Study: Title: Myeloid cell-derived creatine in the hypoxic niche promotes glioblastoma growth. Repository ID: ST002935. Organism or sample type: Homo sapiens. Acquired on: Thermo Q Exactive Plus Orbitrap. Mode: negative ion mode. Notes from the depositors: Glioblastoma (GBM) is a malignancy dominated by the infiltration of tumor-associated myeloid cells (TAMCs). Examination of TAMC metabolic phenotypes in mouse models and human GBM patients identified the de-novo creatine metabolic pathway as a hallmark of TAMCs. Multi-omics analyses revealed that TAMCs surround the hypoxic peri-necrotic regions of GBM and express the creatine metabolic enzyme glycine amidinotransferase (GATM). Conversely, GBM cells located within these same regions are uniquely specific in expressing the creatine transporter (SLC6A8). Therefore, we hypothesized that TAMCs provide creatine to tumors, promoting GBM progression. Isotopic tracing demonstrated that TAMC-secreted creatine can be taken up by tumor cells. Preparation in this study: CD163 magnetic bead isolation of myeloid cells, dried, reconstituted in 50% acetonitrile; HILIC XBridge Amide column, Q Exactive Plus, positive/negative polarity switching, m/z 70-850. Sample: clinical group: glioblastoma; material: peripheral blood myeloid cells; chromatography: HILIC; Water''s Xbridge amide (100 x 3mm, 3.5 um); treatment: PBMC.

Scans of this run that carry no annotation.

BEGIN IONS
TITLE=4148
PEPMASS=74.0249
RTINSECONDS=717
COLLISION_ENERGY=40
74.025 999
56.480 26
END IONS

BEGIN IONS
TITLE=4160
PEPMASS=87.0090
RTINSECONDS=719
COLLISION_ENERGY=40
87.009 999
62.592 353
73.207 324
71.842 316
60.594 290
74.392 269
68.044 256
55.133 253
END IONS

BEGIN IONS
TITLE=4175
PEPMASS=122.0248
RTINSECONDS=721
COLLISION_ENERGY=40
122.025 999
94.030 460
105.872 311
72.931 308
89.052 295
65.927 267
END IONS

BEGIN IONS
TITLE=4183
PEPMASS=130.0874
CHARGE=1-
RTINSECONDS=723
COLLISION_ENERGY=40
130.087 999
88.041 30
END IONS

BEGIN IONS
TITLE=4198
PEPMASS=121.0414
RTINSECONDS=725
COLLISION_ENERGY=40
59.014 999
61.018 371
60.017 64
END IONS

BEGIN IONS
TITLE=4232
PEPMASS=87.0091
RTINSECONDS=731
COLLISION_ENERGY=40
87.009 999
80.307 303
82.350 271
55.024 232
64.790 229
52.558 197
END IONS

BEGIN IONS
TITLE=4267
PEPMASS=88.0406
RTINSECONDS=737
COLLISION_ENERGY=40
88.041 999
84.884 14
53.694 12
71.172 11
56.816 10
END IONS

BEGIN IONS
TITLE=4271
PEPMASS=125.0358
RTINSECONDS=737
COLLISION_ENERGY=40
125.035 999
59.014 547
87.865 330
END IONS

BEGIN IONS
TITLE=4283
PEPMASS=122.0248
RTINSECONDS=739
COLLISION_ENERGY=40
122.025 999
60.017 450
94.030 392
59.014 298
68.023 250
89.097 248
END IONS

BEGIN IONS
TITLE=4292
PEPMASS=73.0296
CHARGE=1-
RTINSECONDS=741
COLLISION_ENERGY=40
61.817 999
END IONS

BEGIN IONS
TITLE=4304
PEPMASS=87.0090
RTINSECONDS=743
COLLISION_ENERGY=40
87.009 999
67.542 202
65.578 201
68.095 195
60.250 174
END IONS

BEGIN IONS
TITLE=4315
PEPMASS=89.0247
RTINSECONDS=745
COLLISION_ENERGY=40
89.025 999
62.039 15
END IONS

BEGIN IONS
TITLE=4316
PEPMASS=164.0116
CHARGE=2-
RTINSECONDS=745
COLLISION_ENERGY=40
121.030 999
96.970 21
END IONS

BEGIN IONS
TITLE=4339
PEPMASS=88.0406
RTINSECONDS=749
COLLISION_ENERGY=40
88.041 999
55.817 11
END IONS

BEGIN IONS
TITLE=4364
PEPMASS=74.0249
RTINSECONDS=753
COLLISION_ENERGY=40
74.025 999
62.163 20
END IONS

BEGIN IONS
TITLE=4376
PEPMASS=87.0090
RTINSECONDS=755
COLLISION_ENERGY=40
87.009 999
81.324 283
80.067 276
76.592 238
51.259 197
END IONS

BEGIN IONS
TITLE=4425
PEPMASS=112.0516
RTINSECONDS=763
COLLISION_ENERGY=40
112.052 999
68.996 20
END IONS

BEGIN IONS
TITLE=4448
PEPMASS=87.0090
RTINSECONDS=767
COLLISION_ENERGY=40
87.009 999
84.480 333
72.815 315
73.990 278
51.341 236
END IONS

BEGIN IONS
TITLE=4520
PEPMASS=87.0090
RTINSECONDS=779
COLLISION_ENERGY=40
87.009 999
64.188 207
54.042 194
80.321 194
50.760 190
61.627 185
53.881 168
END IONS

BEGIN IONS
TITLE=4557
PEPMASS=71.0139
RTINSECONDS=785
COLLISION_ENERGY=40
71.014 999
70.162 282
END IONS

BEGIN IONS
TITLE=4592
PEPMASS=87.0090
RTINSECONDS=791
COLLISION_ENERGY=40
87.009 999
79.430 341
61.424 294
59.227 267
60.823 255
END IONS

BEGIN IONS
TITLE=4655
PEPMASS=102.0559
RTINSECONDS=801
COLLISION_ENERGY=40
102.056 999
59.014 153
52.964 150
END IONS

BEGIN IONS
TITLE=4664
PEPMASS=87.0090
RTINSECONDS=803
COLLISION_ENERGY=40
87.009 999
62.434 290
59.683 278
END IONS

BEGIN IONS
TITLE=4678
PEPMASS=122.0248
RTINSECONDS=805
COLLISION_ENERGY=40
122.025 999
60.017 360
113.143 289
99.109 238
94.031 237
68.038 227
END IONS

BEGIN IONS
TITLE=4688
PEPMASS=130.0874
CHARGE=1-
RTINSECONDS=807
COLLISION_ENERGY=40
130.087 999
88.041 42
END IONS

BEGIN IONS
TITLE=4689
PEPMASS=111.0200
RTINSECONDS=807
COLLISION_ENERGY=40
111.020 999
67.019 56
END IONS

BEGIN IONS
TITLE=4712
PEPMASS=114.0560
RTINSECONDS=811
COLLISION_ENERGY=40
114.056 999
66.035 17
END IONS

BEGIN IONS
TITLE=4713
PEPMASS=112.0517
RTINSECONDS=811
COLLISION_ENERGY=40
112.052 999
68.996 24
END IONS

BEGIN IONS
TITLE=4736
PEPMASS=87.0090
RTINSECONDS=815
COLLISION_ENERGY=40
87.009 999
68.299 260
END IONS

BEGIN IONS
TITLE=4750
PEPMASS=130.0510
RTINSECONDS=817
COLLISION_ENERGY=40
88.041 999
130.051 406
END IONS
